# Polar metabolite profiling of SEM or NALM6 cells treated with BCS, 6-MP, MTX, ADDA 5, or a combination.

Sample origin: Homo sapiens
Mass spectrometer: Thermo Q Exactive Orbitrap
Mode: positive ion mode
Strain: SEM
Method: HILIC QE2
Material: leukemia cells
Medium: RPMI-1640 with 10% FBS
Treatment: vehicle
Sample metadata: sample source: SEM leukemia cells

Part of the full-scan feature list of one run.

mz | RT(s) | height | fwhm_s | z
386.080 | 708 | 5.8e5 | 13 | -
302.098 | 708 | 5.5e5 | 13 | -
233.027 | 708 | 3.1e5 | 12 | -
618.072 | 708 | 2.3e5 | 19 | -
395.092 | 708 | 2.1e5 | 65 | -
272.087 | 708 | 1.6e5 | 12 | -
238.038 | 708 | 1.1e5 | 10 | -
446.092 | 708 | 1.1e5 | 13 | -
227.066 | 708 | 9.9e4 | 15 | -
279.091 | 708 | 9.5e4 | 22 | -
320.108 | 709 | 5.9e5 | 15 | -
172.024 | 709 | 3.0e5 | 40 | -
740.009 | 709 | 3.0e5 | 15 | 1
269.038 | 709 | 2.4e5 | 19 | -
267.118 | 709 | 2.0e5 | 49 | -
268.066 | 709 | 1.9e5 | 22 | -
211.019 | 709 | 1.4e5 | 24 | -
706.225 | 709 | 1.4e5 | 31 | -
705.939 | 709 | 1.3e5 | 34 | -
443.094 | 709 | 1.0e5 | 22 | -
566.028 | 709 | 1.0e5 | 21 | -
124.040 | 709 | 9.3e4 | 16 | -
319.077 | 711 | 6.4e5 | 19 | 1
240.050 | 711 | 5.5e5 | 12 | -
598.000 | 711 | 4.0e5 | 22 | 1
174.998 | 711 | 2.0e5 | 24 | -
211.035 | 711 | 1.9e5 | 16 | -
512.137 | 711 | 1.3e5 | 28 | -
485.125 | 711 | 1.0e5 | 43 | -
266.027 | 711 | 1.0e5 | 10 | -
375.001 | 711 | 9.1e4 | 9 | -
244.045 | 712 | 9.2e5 | 13 | 1
338.071 | 712 | 5.5e5 | 27 | 1
220.093 | 712 | 5.2e5 | 13 | -
443.051 | 712 | 5.0e5 | 12 | 1
319.066 | 712 | 4.6e5 | 104 | -
323.045 | 712 | 2.6e5 | 10 | -
226.035 | 712 | 2.3e5 | 13 | -
617.821 | 712 | 2.1e5 | 10 | 2
706.368 | 712 | 1.6e5 | 15 | -
209.049 | 712 | 1.6e5 | 50 | -
124.024 | 712 | 1.6e5 | 10 | -
200.040 | 712 | 1.2e5 | 12 | -
274.040 | 712 | 1.2e5 | 9 | -
302.061 | 712 | 1.2e5 | 12 | -
187.035 | 712 | 1.1e5 | 19 | -
358.097 | 712 | 1.0e5 | 37 | -
179.045 | 712 | 1.0e5 | 16 | -
264.082 | 712 | 9.7e4 | 13 | -
165.051 | 714 | 3.3e5 | 13 | -
465.033 | 714 | 2.3e5 | 10 | -
613.158 | 714 | 2.2e5 | 18 | -
124.041 | 714 | 2.0e5 | 10 | -
156.991 | 714 | 1.7e5 | 12 | -
194.030 | 714 | 1.3e5 | 10 | -
197.023 | 714 | 1.3e5 | 12 | -
195.025 | 715 | 9.5e5 | 13 | -
164.067 | 715 | 8.3e5 | 15 | 1
289.066 | 715 | 3.5e5 | 22 | -
506.078 | 715 | 2.9e5 | 15 | -
82.014 | 715 | 2.9e5 | 15 | -
263.050 | 715 | 1.5e5 | 13 | -
196.025 | 715 | 1.3e5 | 9 | -
141.051 | 715 | 1.0e5 | 13 | -
619.165 | 717 | 4.8e5 | 13 | 1
618.198 | 717 | 1.9e5 | 19 | -
236.051 | 717 | 1.7e5 | 15 | -
184.108 | 718 | 6.7e5 | 100 | -
617.947 | 718 | 3.0e5 | 39 | -
203.150 | 718 | 1.4e5 | 15 | -
380.093 | 718 | 1.1e5 | 18 | -
144.066 | 720 | 9.4e5 | 36 | 1
176.103 | 720 | 6.9e5 | 106 | -
190.119 | 720 | 5.0e5 | 51 | -
253.103 | 720 | 4.2e5 | 52 | -
467.114 | 720 | 2.0e5 | 74 | -
259.092 | 720 | 1.4e5 | 12 | -
199.108 | 720 | 1.3e5 | 81 | -
617.697 | 720 | 9.9e4 | 15 | -
126.055 | 721 | 1.0e6 | 33 | -
388.048 | 721 | 6.0e5 | 18 | 1
265.066 | 721 | 2.7e5 | 16 | -
706.081 | 721 | 1.9e5 | 36 | -
108.044 | 721 | 1.0e5 | 22 | -
136.039 | 721 | 9.9e4 | 55 | -
344.059 | 723 | 2.3e5 | 40 | -
182.091 | 724 | 1.4e5 | 34 | -
234.185 | 724 | 1.0e5 | 467 | -
245.077 | 726 | 2.2e5 | 15 | -
164.080 | 726 | 9.8e4 | 28 | -
263.087 | 727 | 2.9e5 | 15 | -
249.072 | 727 | 2.3e5 | 12 | -
115.039 | 727 | 1.9e5 | 30 | -
603.142 | 727 | 1.2e5 | 22 | -
428.082 | 727 | 1.0e5 | 44 | -
442.073 | 729 | 1.3e5 | 16 | -
333.056 | 729 | 1.2e5 | 19 | -
475.083 | 730 | 3.1e5 | 45 | -
716.982 | 732 | 1.7e5 | 14 | -
528.941 | 732 | 1.4e5 | 20 | -
364.051 | 732 | 1.3e5 | 20 | -
201.040 | 732 | 1.0e5 | 14 | -
502.002 | 733 | 1.2e6 | 17 | 1
506.945 | 733 | 1.1e6 | 17 | 1
613.125 | 733 | 5.2e5 | 23 | 1
523.972 | 733 | 2.3e5 | 17 | -
97.029 | 733 | 1.4e5 | 20 | -
547.972 | 735 | 7.8e5 | 18 | 1
444.031 | 735 | 4.4e5 | 29 | 1
320.108 | 735 | 3.8e5 | 14 | -
506.959 | 735 | 3.7e5 | 32 | -
97.027 | 735 | 9.5e4 | 28 | -
386.080 | 736 | 2.8e5 | 15 | -
505.094 | 736 | 1.1e5 | 30 | -
320.061 | 739 | 9.5e5 | 15 | 1
417.970 | 739 | 2.0e5 | 15 | -
264.082 | 739 | 1.4e5 | 17 | -
401.103 | 739 | 1.3e5 | 17 | -
384.077 | 741 | 5.4e5 | 39 | 1
245.040 | 741 | 2.6e5 | 15 | -
389.032 | 741 | 1.4e5 | 18 | -
227.030 | 741 | 1.2e5 | 14 | -
176.995 | 741 | 1.1e5 | 15 | -
305.061 | 742 | 2.1e5 | 14 | -
337.135 | 744 | 2.8e5 | 26 | -
215.016 | 744 | 2.4e5 | 17 | -
356.082 | 744 | 1.4e5 | 18 | -
314.050 | 744 | 1.1e5 | 20 | -
310.008 | 744 | 9.6e4 | 14 | -
396.077 | 745 | 2.2e5 | 36 | -
345.056 | 745 | 1.5e5 | 18 | -
297.056 | 745 | 1.0e5 | 17 | -
256.030 | 745 | 1.0e5 | 14 | -
385.048 | 747 | 1.6e5 | 12 | -
606.084 | 748 | 1.7e5 | 12 | -
362.082 | 750 | 9.0e5 | 15 | 1
256.045 | 750 | 1.3e5 | 18 | -
461.103 | 751 | 4.8e5 | 18 | 1
546.987 | 751 | 1.2e5 | 20 | -
507.055 | 751 | 1.1e5 | 27 | -
348.070 | 751 | 1.1e5 | 44 | -
505.960 | 753 | 5.9e5 | 20 | -
507.962 | 753 | 1.1e5 | 18 | -
501.097 | 754 | 1.5e5 | 17 | -
505.974 | 754 | 1.4e5 | 21 | -
536.137 | 754 | 1.0e5 | 18 | -
621.318 | 756 | 1.9e5 | 68 | -
364.087 | 756 | 1.0e5 | 17 | -
709.790 | 757 | 2.7e5 | 39 | -
378.066 | 757 | 2.2e5 | 35 | -
398.092 | 757 | 1.8e5 | 78 | -
710.363 | 757 | 1.7e5 | 63 | -
249.024 | 757 | 1.4e5 | 14 | -
621.192 | 757 | 1.3e5 | 45 | -
361.040 | 759 | 6.8e5 | 18 | 1
383.021 | 759 | 3.4e5 | 17 | 1
507.110 | 759 | 1.9e5 | 35 | -
493.094 | 759 | 1.8e5 | 38 | -
266.050 | 759 | 1.6e5 | 12 | -
271.006 | 759 | 1.4e5 | 14 | -
370.076 | 759 | 1.3e5 | 17 | -
710.220 | 760 | 2.8e5 | 45 | -
335.071 | 760 | 1.5e5 | 17 | -
342.043 | 760 | 1.3e5 | 18 | -
306.093 | 762 | 9.8e5 | 14 | 1
328.075 | 762 | 6.5e5 | 12 | 1
263.087 | 762 | 5.5e5 | 14 | 1
248.040 | 762 | 3.2e5 | 14 | -
337.076 | 762 | 2.4e5 | 111 | -
993.506 | 762 | 1.7e5 | 29 | -
621.443 | 762 | 1.5e5 | 36 | -
189.160 | 762 | 1.1e5 | 21 | -
827.921 | 763 | 2.1e5 | 26 | 3
392.082 | 763 | 2.1e5 | 18 | -
206.055 | 763 | 1.1e5 | 21 | -
993.907 | 763 | 1.0e5 | 39 | -
828.757 | 763 | 9.3e4 | 12 | -
168.029 | 763 | 9.2e4 | 17 | -
403.061 | 765 | 5.6e5 | 14 | 1
828.089 | 765 | 3.1e5 | 23 | -
425.043 | 765 | 2.6e5 | 14 | -
280.113 | 765 | 1.7e5 | 15 | -
306.045 | 765 | 1.3e5 | 32 | -
993.305 | 765 | 1.1e5 | 48 | 1
243.965 | 766 | 3.7e5 | 18 | -
828.423 | 766 | 2.0e5 | 20 | -
827.755 | 766 | 9.3e4 | 21 | -
320.001 | 768 | 9.7e4 | 18 | -
360.054 | 769 | 1.5e5 | 20 | -
407.043 | 771 | 7.1e5 | 15 | 1
402.087 | 771 | 6.1e5 | 18 | 1
480.098 | 771 | 4.6e5 | 18 | 1
424.101 | 771 | 3.6e5 | 12 | 1
485.053 | 771 | 2.8e5 | 17 | 1
463.071 | 771 | 2.6e5 | 18 | 1
321.045 | 771 | 2.6e5 | 24 | -
710.506 | 771 | 1.3e5 | 42 | -
369.249 | 771 | 1.2e5 | 26 | -
333.093 | 772 | 7.4e5 | 14 | 1
359.058 | 772 | 3.8e5 | 77 | -
709.934 | 772 | 3.7e5 | 59 | -
710.077 | 772 | 3.6e5 | 63 | -
709.647 | 772 | 1.3e5 | 47 | -
343.027 | 772 | 1.3e5 | 21 | -
993.706 | 772 | 1.3e5 | 54 | -
376.048 | 772 | 1.0e5 | 39 | -
336.056 | 774 | 9.3e4 | 87 | -
334.076 | 777 | 5.3e5 | 15 | 1
536.007 | 777 | 1.7e5 | 21 | 1
301.055 | 777 | 1.3e5 | 23 | -
510.121 | 777 | 1.2e5 | 14 | -
406.059 | 780 | 3.3e5 | 56 | 1
621.568 | 780 | 1.5e5 | 44 | -
377.082 | 780 | 1.4e5 | 21 | -
133.097 | 782 | 5.6e5 | 20 | 1
116.071 | 782 | 4.2e5 | 21 | -
162.961 | 782 | 1.2e5 | 32 | -
511.092 | 783 | 1.2e5 | 24 | -
115.087 | 783 | 1.0e5 | 23 | -
339.055 | 789 | 2.0e5 | 14 | -
545.983 | 791 | 1.2e5 | 20 | -
545.965 | 792 | 4.2e5 | 18 | 1
586.993 | 794 | 2.2e5 | 15 | 1
563.977 | 794 | 1.7e5 | 17 | 1
405.009 | 794 | 1.5e5 | 15 | -
152.057 | 794 | 1.3e5 | 80 | -
230.113 | 794 | 1.1e5 | 55 | -
171.029 | 795 | 3.0e5 | 17 | -
386.071 | 795 | 2.9e5 | 17 | 1
358.076 | 795 | 2.0e5 | 17 | 1
747.085 | 795 | 1.1e5 | 12 | -
380.082 | 797 | 8.6e5 | 15 | 1
401.011 | 797 | 5.8e5 | 18 | 1
482.114 | 797 | 4.2e5 | 17 | 1
327.034 | 797 | 3.4e5 | 15 | 1
153.018 | 797 | 2.2e5 | 15 | -
278.134 | 797 | 1.9e5 | 32 | -
341.048 | 797 | 1.6e5 | 17 | -
466.118 | 797 | 1.4e5 | 17 | -
299.039 | 797 | 1.4e5 | 17 | -
988.706 | 797 | 9.2e4 | 23 | -
317.050 | 798 | 3.4e5 | 17 | 1
407.019 | 798 | 1.6e5 | 17 | -
439.044 | 800 | 1.1e5 | 17 | -
373.037 | 800 | 1.0e5 | 20 | -
329.061 | 801 | 1.2e5 | 23 | -
988.587 | 801 | 9.1e4 | 17 | -
369.053 | 803 | 3.7e5 | 15 | 1
161.129 | 803 | 2.0e5 | 21 | -
286.055 | 803 | 1.8e5 | 17 | -
144.102 | 804 | 1.5e5 | 18 | -
513.120 | 806 | 1.1e5 | 17 | -
520.105 | 807 | 3.4e5 | 23 | 1
366.066 | 809 | 9.9e5 | 20 | 1
371.021 | 810 | 6.9e5 | 17 | 1
331.029 | 812 | 2.8e5 | 17 | 1
525.083 | 812 | 1.2e5 | 21 | -
393.003 | 812 | 1.2e5 | 17 | -
188.176 | 817 | 4.4e5 | 128 | -
301.055 | 823 | 1.6e5 | 15 | -
234.982 | 827 | 1.2e5 | 17 | -
382.061 | 827 | 9.4e4 | 26 | -
320.108 | 830 | 9.0e4 | 18 | -
329.005 | 835 | 1.1e5 | 439 | -
347.072 | 836 | 6.4e5 | 14 | 1
474.085 | 836 | 2.6e5 | 54 | -
464.007 | 836 | 2.2e5 | 15 | -
369.053 | 836 | 1.6e5 | 15 | 1
539.099 | 836 | 9.6e4 | 15 | -
714.808 | 838 | 1.2e5 | 24 | -
425.140 | 838 | 9.2e4 | 14 | -
194.045 | 840 | 8.3e5 | 12 | 1
276.071 | 840 | 8.3e5 | 12 | 1
366.040 | 840 | 7.0e5 | 15 | 1
286.055 | 840 | 6.3e5 | 12 | 1
212.055 | 840 | 5.9e5 | 14 | 1
258.060 | 840 | 4.3e5 | 12 | 1
246.181 | 840 | 4.1e5 | 23 | 1
441.134 | 840 | 3.0e5 | 12 | 1
388.022 | 840 | 1.9e5 | 17 | -
240.050 | 840 | 1.6e5 | 12 | -
687.109 | 840 | 1.5e5 | 12 | -
166.050 | 840 | 1.3e5 | 11 | -
176.034 | 840 | 1.2e5 | 14 | -
73.902 | 840 | 1.2e5 | 8 | -
385.072 | 840 | 1.1e5 | 14 | -
203.103 | 844 | 6.0e5 | 54 | 1
130.086 | 849 | 1.1e6 | 21 | 1
403.048 | 849 | 1.9e5 | 18 | -
90.095 | 849 | 1.2e5 | 21 | -
136.100 | 849 | 1.2e5 | 21 | -
147.113 | 850 | 9.4e5 | 17 | 1
154.124 | 850 | 1.5e5 | 21 | -
199.091 | 850 | 1.3e5 | 23 | -
714.725 | 850 | 1.1e5 | 9 | -
177.109 | 853 | 1.7e5 | 18 | -
248.124 | 853 | 1.1e5 | 49 | -
507.055 | 858 | 1.3e5 | 22 | 1
70.065 | 872 | 1.4e5 | 8 | -
349.040 | 872 | 1.1e5 | 31 | -
175.107 | 873 | 1.1e5 | 30 | -
366.066 | 875 | 2.1e5 | 23 | 1
172.141 | 875 | 1.3e5 | 480 | -
175.110 | 876 | 2.9e5 | 23 | -
371.021 | 876 | 1.5e5 | 21 | 1
185.117 | 876 | 9.5e4 | 17 | -
175.113 | 878 | 3.7e5 | 24 | -
157.108 | 878 | 1.3e5 | 9 | -
130.098 | 879 | 7.6e5 | 15 | 1
175.129 | 879 | 1.6e5 | 24 | -
175.111 | 881 | 4.1e5 | 29 | -
175.125 | 881 | 2.9e5 | 24 | -
179.090 | 881 | 1.6e5 | 23 | -
185.135 | 881 | 1.3e5 | 14 | -
219.109 | 881 | 1.1e5 | 20 | -
88.076 | 882 | 6.9e5 | 12 | -
197.101 | 884 | 9.9e5 | 23 | 1
70.065 | 884 | 2.8e5 | 23 | -
138.105 | 884 | 2.6e5 | 26 | -
185.121 | 884 | 1.2e5 | 23 | -
75.075 | 884 | 1.0e5 | 15 | -
393.290 | 884 | 9.1e4 | 427 | -
158.092 | 885 | 1.1e6 | 26 | 1
184.124 | 885 | 8.6e5 | 27 | -
176.116 | 885 | 8.2e5 | 26 | -
219.083 | 885 | 4.5e5 | 24 | -
207.109 | 885 | 3.4e5 | 24 | -
184.130 | 885 | 3.3e5 | 26 | -
167.104 | 885 | 3.1e5 | 27 | -
428.036 | 885 | 9.5e4 | 20 | -
116.071 | 887 | 2.6e5 | 29 | -
229.091 | 887 | 1.7e5 | 23 | -
185.119 | 890 | 1.6e5 | 27 | -
88.076 | 893 | 6.4e5 | 6 | -
543.047 | 893 | 1.3e5 | 21 | -
524.068 | 893 | 9.6e4 | 20 | -
128.954 | 895 | 4.4e5 | 47 | -
137.071 | 895 | 1.0e5 | 238 | -
521.064 | 896 | 4.9e5 | 18 | 1
159.077 | 907 | 1.9e5 | 43 | -
74.096 | 918 | 1.1e6 | 486 | -
120.066 | 919 | 4.2e5 | 183 | -
102.055 | 921 | 6.1e5 | 254 | -
218.186 | 938 | 9.1e4 | 127 | -
409.072 | 944 | 1.1e5 | 17 | -
230.027 | 949 | 1.0e5 | 153 | -
430.000 | 950 | 3.2e5 | 20 | 1
129.066 | 950 | 1.1e5 | 76 | -
456.938 | 953 | 5.0e5 | 22 | 1
434.956 | 953 | 3.0e5 | 22 | 1
554.905 | 953 | 1.3e5 | 22 | -
478.920 | 953 | 9.5e4 | 20 | -
147.076 | 959 | 1.1e5 | 71 | -
88.076 | 964 | 7.8e5 | 248 | -
89.071 | 964 | 1.4e5 | 148 | -
339.264 | 964 | 1.2e5 | 127 | -
220.133 | 964 | 9.5e4 | 430 | -
276.195 | 966 | 1.0e6 | 527 | -
128.954 | 966 | 6.8e5 | 71 | -
207.098 | 966 | 1.5e5 | 34 | -
161.096 | 969 | 1.6e5 | 489 | -
189.087 | 969 | 1.0e5 | 42 | -
277.199 | 978 | 2.2e5 | 531 | -
172.133 | 980 | 1.4e5 | 473 | -
206.114 | 984 | 3.3e5 | 34 | -
236.124 | 986 | 6.7e5 | 33 | 1
798.997 | 987 | 1.7e5 | 30 | 1
128.954 | 990 | 8.2e5 | 33 | -
128.954 | 1014 | 9.7e5 | 16 | -
146.165 | 1014 | 9.3e5 | 79 | -
149.023 | 1026 | 1.2e6 | 14 | -
128.954 | 1029 | 1.0e6 | 19 | -
163.071 | 1032 | 7.7e5 | 9 | -
177.087 | 1032 | 2.2e5 | 37 | 1
421.000 | 1040 | 1.1e5 | 20 | -
128.954 | 1042 | 1.1e6 | 9 | -
139.018 | 1042 | 1.1e5 | 340 | -
164.103 | 1043 | 4.7e5 | 67 | -
149.023 | 1045 | 1.2e6 | 17 | -
145.061 | 1045 | 9.4e4 | 42 | -
128.954 | 1053 | 1.2e6 | 11 | -
149.023 | 1056 | 1.2e6 | 14 | -
142.939 | 1060 | 2.0e5 | 212 | -
97.991 | 1060 | 9.3e4 | 322 | -
166.090 | 1062 | 8.6e5 | 12 | -
297.960 | 1063 | 1.2e5 | 137 | -
165.080 | 1066 | 1.2e5 | 32 | -
374.903 | 1070 | 1.5e5 | 132 | -
166.085 | 1070 | 1.3e5 | 29 | -
135.077 | 1077 | 2.8e5 | 33 | -
105.066 | 1082 | 1.1e5 | 37 | -
296.926 | 1090 | 1.6e5 | 87 | -
440.943 | 1093 | 1.4e5 | 25 | -
143.040 | 1094 | 1.8e5 | 226 | -
164.921 | 1096 | 6.5e5 | 135 | -
144.928 | 1097 | 3.3e5 | 50 | -
186.944 | 1097 | 2.8e5 | 48 | 1
218.949 | 1097 | 9.9e4 | 40 | -
204.913 | 1099 | 3.0e5 | 28 | -
226.936 | 1099 | 1.9e5 | 25 | 1
